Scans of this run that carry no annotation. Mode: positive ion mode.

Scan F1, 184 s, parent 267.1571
267.156 100
249.111 60
250.112 11
129.071 7
187.074 5
159.083 5
170.074 4
219.098 4
151.037 4
231.101 3

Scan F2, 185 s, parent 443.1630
443.167 100
153.065 24
315.075 22
267.124 17

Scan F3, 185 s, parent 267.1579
267.156 100
249.112 58
250.125 11
159.076 7
191.104 4
189.094 4
219.102 4
187.075 4
204.076 4
203.067 3

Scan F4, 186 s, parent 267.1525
249.112 100
250.113 15
127.072 13
231.110 10
199.074 10
249.155 10
181.092 9
189.092 9
208.143 8
248.050 8

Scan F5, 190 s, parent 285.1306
285.134 100
283.151 12
277.112 10
267.222 9
188.999 8
251.127 5

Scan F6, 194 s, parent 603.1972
603.202 100
441.158 16
291.120 11
558.904 9
439.132 8
146.053 6
186.061 6
371.170 6
225.092 6
440.142 6

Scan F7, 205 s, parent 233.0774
233.079 100
203.058 10
217.106 7
206.049 7
86.095 7
219.748 3

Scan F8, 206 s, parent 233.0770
233.081 100
86.095 14

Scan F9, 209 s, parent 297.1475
237.088 100
279.136 99
257.255 75
235.107 49
295.154 45
259.060 43
107.050 42
85.062 42
197.058 38
225.005 36

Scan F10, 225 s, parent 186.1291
163.115 100
186.131 97
181.122 23
164.119 19
170.060 13
125.865 11
101.041 10
145.103 9
181.958 9
127.096 6

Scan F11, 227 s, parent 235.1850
235.181 100
86.096 12
101.059 6
189.113 5
205.086 4

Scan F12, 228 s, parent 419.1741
205.087 100
235.099 79
401.159 79
265.102 77
217.087 75
330.111 54
247.095 46
383.151 33
167.069 30
319.094 30

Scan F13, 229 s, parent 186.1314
163.113 100
186.131 70
164.119 21
181.125 21
145.105 12
181.958 6

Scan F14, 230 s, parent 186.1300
163.115 100
186.133 47
181.126 23
145.103 9
182.126 8
169.123 6
163.935 6
127.094 6
146.112 6
89.043 5

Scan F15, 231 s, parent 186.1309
163.114 100
186.133 91
164.118 38
145.104 30
127.092 28
181.128 27
168.118 9
163.903 8
107.053 7
123.142 6

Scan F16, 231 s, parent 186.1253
163.113 100
181.129 27
164.111 12
127.092 11
161.971 9
181.007 9
109.065 8
121.068 7
83.082 7
182.129 6

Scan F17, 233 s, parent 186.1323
163.115 100
186.131 99
181.129 39
145.104 35
182.132 23
164.063 16
164.119 16
162.016 12
177.012 11
127.095 11

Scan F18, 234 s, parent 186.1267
163.114 100
181.126 40
145.104 20
164.119 16
127.110 10
165.106 10
159.009 9
99.063 7
171.077 7
182.121 6

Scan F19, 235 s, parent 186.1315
163.114 100
186.131 74
181.126 30
164.115 18
127.095 14
107.052 14
143.958 10
139.071 9
182.141 9
145.107 8

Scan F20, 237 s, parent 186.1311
163.114 100
186.131 53
181.124 31
127.093 21
145.103 12
164.115 11
99.060 9
165.011 8
169.086 7
146.102 6

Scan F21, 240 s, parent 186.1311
163.115 100
186.129 23
181.126 13
127.091 10
121.070 6
139.080 6
145.102 5
125.030 5
126.053 5
86.046 4

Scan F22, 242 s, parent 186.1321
186.130 100
163.114 49
181.126 43
145.106 15
127.095 11
98.985 8
164.119 8
121.069 4
165.110 3
167.106 3

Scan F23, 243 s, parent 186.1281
186.131 100
163.116 56
181.124 39
127.093 12
164.108 11
95.042 9
107.055 7
145.116 7
128.096 7
99.065 7

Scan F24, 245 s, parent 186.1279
163.115 100
186.130 99
181.125 47
164.116 18
127.096 14
99.059 9
182.128 8
182.070 8
167.104 6
115.056 6

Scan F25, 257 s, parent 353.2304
353.227 100
320.062 16
333.214 9
295.108 8
351.220 8
267.159 7
282.998 7
291.153 5
184.072 5
253.094 4

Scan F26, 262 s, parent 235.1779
235.181 100
86.094 16
125.029 5
99.988 4
229.992 3

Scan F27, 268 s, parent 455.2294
455.231 100
291.137 7
321.035 7
299.206 7
245.102 7
121.102 7
351.053 6
157.086 6
362.102 6
368.122 5

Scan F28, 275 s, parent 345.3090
345.309 100
240.233 43
189.108 12
326.259 10
329.078 10
179.008 8
230.999 7
168.097 6
284.221 5
305.127 5

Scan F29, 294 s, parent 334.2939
334.298 100
181.040 20
280.254 18
316.280 9
251.241 8
315.176 7
317.284 6

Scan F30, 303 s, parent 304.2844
268.262 100
298.051 60
176.015 55
213.090 55
286.271 52
285.234 48
287.273 37

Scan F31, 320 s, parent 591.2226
247.059 100
137.057 53
189.092 27
205.054 22
591.216 22
203.107 21
449.160 18
174.064 17
138.059 15
157.061 15

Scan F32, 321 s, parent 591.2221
247.061 100
137.057 52
591.219 47
327.154 36
189.091 27
163.075 24
235.072 21
175.074 20
248.059 19
205.049 19

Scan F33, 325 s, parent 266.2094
266.209 100
191.062 12

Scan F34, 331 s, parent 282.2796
282.276 100
252.268 11
170.190 8
155.109 7
253.272 7
211.203 6
264.259 6
266.286 6
95.085 5
280.183 5

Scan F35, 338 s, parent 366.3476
366.351 100
281.295 74
203.059 18
176.031 13
115.072 12
344.898 10
252.065 9
202.108 9
282.302 8
267.111 7

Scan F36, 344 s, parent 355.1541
355.152 100
331.194 26
331.304 24
353.227 16
75.031 15
256.115 11
149.095 10
353.023 10
353.279 9
227.053 9

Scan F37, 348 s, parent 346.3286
328.325 100
224.244 41
176.945 37
271.098 34
283.325 33
329.201 30
282.324 28
310.310 18

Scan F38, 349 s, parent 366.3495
366.346 100
282.281 42
283.281 17
85.074 5
326.693 5
364.199 5
200.033 4
311.066 4
285.292 3
364.141 3

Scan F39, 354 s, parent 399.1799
296.296 100
297.298 15
399.176 10

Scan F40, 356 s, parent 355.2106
107.073 100
189.020 35
187.025 31
336.281 21
313.190 19
89.058 18
108.073 16
147.083 16
331.294 16
333.305 15

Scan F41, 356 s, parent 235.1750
235.179 100
86.096 12
99.983 6
180.117 6
229.991 6
220.055 6
219.142 5

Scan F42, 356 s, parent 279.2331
279.237 100
95.084 48
93.073 30
173.134 25
209.154 25
81.071 20
151.117 18
181.122 17
117.066 16
201.033 15

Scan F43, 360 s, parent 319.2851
151.098 100
133.085 53
306.035 10

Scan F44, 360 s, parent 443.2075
443.203 100
139.073 9
441.193 9
189.085 7
143.073 7
142.944 6
335.194 6
227.141 6
363.264 6
408.248 6

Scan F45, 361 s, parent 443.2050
443.204 100
143.105 8
428.275 8
231.130 8
85.028 7
263.243 7
363.237 6
427.325 6
161.947 6
182.154 6

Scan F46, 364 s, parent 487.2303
487.231 100
365.144 16
314.274 11
153.097 10
204.109 9
277.009 9
360.200 9
183.223 8
469.328 7
257.961 7

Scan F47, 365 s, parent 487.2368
487.230 100
407.337 14
175.131 14
363.204 13
339.175 11
471.336 11
265.103 11
437.184 11
385.303 10
347.900 9

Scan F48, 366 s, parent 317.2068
145.046 100

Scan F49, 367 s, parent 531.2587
531.259 100
427.305 12
275.192 8
466.298 8
529.399 8
177.116 7
261.176 7
487.402 7
451.353 6
451.289 6

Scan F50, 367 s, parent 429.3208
429.320 100
369.160 21
178.954 17
264.135 14
310.285 13
349.287 13
184.920 11
101.057 11
97.098 11
208.947 11

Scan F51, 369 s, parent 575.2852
575.284 100
456.347 6
193.053 5
265.080 5
285.185 5
225.936 5
209.180 4
455.324 4
385.087 4
386.080 3

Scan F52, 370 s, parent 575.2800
575.283 100
455.334 6
205.103 4
573.263 4
537.339 3
261.110 3
317.212 3
320.231 3
185.080 3
457.328 3

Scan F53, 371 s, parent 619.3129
619.311 100
477.992 8
331.962 7
499.362 7
455.988 6
540.011 6
311.946 6
413.974 5
475.993 5
289.940 4

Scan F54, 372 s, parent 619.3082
619.308 100
499.361 9
540.004 6
269.937 3
290.923 3
245.938 3
558.020 2
393.968 2
515.364 2
373.969 2

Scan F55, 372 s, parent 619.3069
619.308 100
499.357 14
540.002 10
500.365 7
351.955 5
393.971 5
267.943 5
477.985 4
455.990 4
265.102 3

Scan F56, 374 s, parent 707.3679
707.359 100
587.411 12
441.198 4
312.201 4
603.412 4
628.466 3
301.148 3
605.432 3
193.159 3
99.043 3

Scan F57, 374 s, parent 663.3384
663.335 100
543.387 20
455.336 5
544.385 4
583.450 4
257.253 3
101.063 3
283.121 3
161.133 2
175.132 2

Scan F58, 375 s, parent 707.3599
707.363 100
587.417 13
606.425 5
588.408 5
627.463 4
405.174 3
607.414 3
213.129 2
265.167 2
605.417 2

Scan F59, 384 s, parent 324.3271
324.325 100
169.082 5
185.015 4
129.052 4
283.266 4
305.217 4
304.080 3
123.079 3
308.170 3
322.235 3

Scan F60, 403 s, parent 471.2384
471.237 100
175.112 11
469.330 9
325.131 7
165.089 7
368.289 6
219.094 6
367.298 6
217.080 5
339.262 5

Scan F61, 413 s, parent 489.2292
105.068 100
249.110 61
487.364 54
106.071 29
250.115 23
464.154 21
105.049 19
174.166 18
163.072 14
297.049 13

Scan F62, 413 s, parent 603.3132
603.315 100
523.415 8
327.199 6
483.363 5
189.166 4
347.180 4
283.186 4
321.244 4
113.070 4
235.183 3

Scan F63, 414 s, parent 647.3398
647.344 100
527.396 9
456.314 4
348.283 4
483.363 4
347.236 3
243.141 3
189.092 3
567.397 3
311.301 3

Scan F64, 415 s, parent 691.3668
691.364 100
571.415 24
572.415 5
239.079 4
369.197 4
189.163 4
275.175 3
499.360 3
233.166 3
133.091 3

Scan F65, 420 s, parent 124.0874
124.086 100
124.038 17
123.085 5

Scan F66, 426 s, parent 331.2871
239.237 100
313.275 85
314.274 46
83.082 30
240.247 25
98.103 24
221.227 23
109.102 23
165.877 20
207.131 19

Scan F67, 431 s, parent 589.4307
589.429 100
411.370 20
412.364 7
117.088 4
429.369 4
587.560 3
389.218 3
155.083 2
307.189 2
231.100 2

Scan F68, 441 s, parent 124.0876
124.087 100
124.030 6

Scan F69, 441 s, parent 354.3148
354.320 100
331.300 80
313.286 43
332.304 40
161.102 13
147.085 11
301.252 10
117.075 9
138.139 8
151.144 8

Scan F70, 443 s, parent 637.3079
581.243 100
637.305 92
337.026 42
393.088 34
582.248 28
525.181 19
227.056 9
635.448 9
207.131 8
469.115 8

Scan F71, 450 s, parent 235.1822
176.106 100
175.086 69
86.092 65
190.171 16

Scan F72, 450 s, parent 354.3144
331.303 100
354.316 48
313.291 22
332.309 20
295.281 16
117.069 14
185.127 9
117.052 9
311.298 9
313.810 8

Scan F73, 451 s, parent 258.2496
258.254 100
191.176 14
96.091 14
99.081 13
200.171 13
219.192 13
131.109 12
173.158 12
97.101 12
121.103 12

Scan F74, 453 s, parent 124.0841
124.086 100
124.035 17
123.096 11
124.122 4

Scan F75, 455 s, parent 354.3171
331.300 100
354.317 99
131.093 22
332.301 13
97.045 13
349.318 10
148.084 9
117.075 9
99.061 8
313.284 7

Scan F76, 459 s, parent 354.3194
331.302 100
354.321 84
332.304 28
313.288 16
349.316 12
314.295 11
95.018 8
131.086 8
214.085 6
148.084 6

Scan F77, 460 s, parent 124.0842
124.086 100
124.036 11
123.092 11
124.308 2

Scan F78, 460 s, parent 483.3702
483.372 100
481.352 35
189.115 26
228.131 22
171.105 22
143.108 21
149.137 21
126.028 16
481.188 16
171.170 16

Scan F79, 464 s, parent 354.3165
331.302 100
354.316 79
332.310 28
313.290 16
131.087 13
101.042 13
349.331 11
118.029 9
171.146 9
79.020 9

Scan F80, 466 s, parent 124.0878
124.086 100
124.034 12
124.062 4
124.349 1

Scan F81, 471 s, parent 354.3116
331.302 100
332.308 28
313.290 23
117.071 12
349.312 11
147.087 8
95.013 8
331.707 7
193.194 6
131.087 6

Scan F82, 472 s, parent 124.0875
124.086 100
123.090 10
124.034 8

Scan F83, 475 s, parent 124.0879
124.087 100
124.034 16
123.088 6
124.064 3

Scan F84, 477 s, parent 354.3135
331.302 100
313.293 22
332.300 20
349.313 10
117.070 7
145.104 6
95.014 6
79.022 5
251.271 5
139.149 4

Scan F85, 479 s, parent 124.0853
124.087 100
124.036 14

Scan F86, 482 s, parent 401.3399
401.337 100
399.253 51
175.112 10
111.045 10
321.312 9
169.097 9
328.222 8
171.116 8
239.176 8
162.908 7

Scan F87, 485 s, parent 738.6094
145.124 100
289.241 66
738.612 43
361.297 26
721.586 25
433.359 17
722.600 13
649.520 10
362.306 9
291.247 8

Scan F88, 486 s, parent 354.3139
354.318 100
331.302 90
313.294 36
332.303 34
131.084 8
350.325 6
95.012 5
268.246 5
181.193 5
146.109 5

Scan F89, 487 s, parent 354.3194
354.318 100
331.303 76
313.294 22
332.304 22
147.080 9
77.005 7
111.113 7
333.304 7
350.313 5
95.015 5

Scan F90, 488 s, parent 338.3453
256.266 100
257.268 13
296.154 7
183.056 5

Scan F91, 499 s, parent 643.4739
643.476 100
641.542 17
233.173 8
640.533 7
127.148 5
267.155 4
165.157 4
221.116 4
123.039 4
622.492 3

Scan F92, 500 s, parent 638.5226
227.201 100
638.513 42
228.203 21
295.194 8
113.134 7
427.344 6
226.208 6
133.086 6
211.203 5
309.066 5

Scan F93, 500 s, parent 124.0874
124.087 100
124.038 12
123.103 3
123.080 2

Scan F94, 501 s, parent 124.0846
124.087 100
97.074 2
107.062 2

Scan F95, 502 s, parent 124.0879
124.087 100
107.065 3

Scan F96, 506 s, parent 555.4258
555.423 100
283.186 4
230.116 4
217.084 3
118.099 3
267.014 3
165.101 3
372.104 2
351.171 2
407.379 2

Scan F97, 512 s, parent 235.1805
235.184 100
86.096 12
141.111 4
192.140 4

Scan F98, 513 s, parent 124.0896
124.087 100
124.035 11
123.091 2

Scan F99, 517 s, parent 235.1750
86.096 100
104.009 23
136.070 13
194.107 13

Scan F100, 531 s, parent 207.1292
165.112 100
150.064 40
124.086 37
166.092 32
148.085 21

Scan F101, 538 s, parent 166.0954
166.097 100
124.087 19
123.090 4
110.067 4
120.078 4
126.026 4

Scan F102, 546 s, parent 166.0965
166.098 100
124.085 15
125.090 5
126.064 4

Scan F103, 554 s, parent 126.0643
125.084 100
126.066 74
126.025 12
126.098 8

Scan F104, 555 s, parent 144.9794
144.980 100
121.965 69
85.037 26
131.960 18
104.041 10

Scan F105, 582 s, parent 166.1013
166.098 100
124.088 10
148.088 5

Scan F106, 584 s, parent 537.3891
537.392 100
309.171 4
535.340 4
534.389 3
204.055 3
278.118 3
275.800 3
135.082 3
282.277 3
495.361 3

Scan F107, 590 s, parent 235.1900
86.095 100
105.004 38
87.103 37
192.116 36
169.028 29
87.976 20

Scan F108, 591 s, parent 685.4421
685.437 100
515.015 3
683.418 3
168.041 3
255.270 3
145.051 3
117.090 2
583.904 2
352.904 2
431.292 2

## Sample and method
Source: Homo sapiens
Acquired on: maXis
Preparation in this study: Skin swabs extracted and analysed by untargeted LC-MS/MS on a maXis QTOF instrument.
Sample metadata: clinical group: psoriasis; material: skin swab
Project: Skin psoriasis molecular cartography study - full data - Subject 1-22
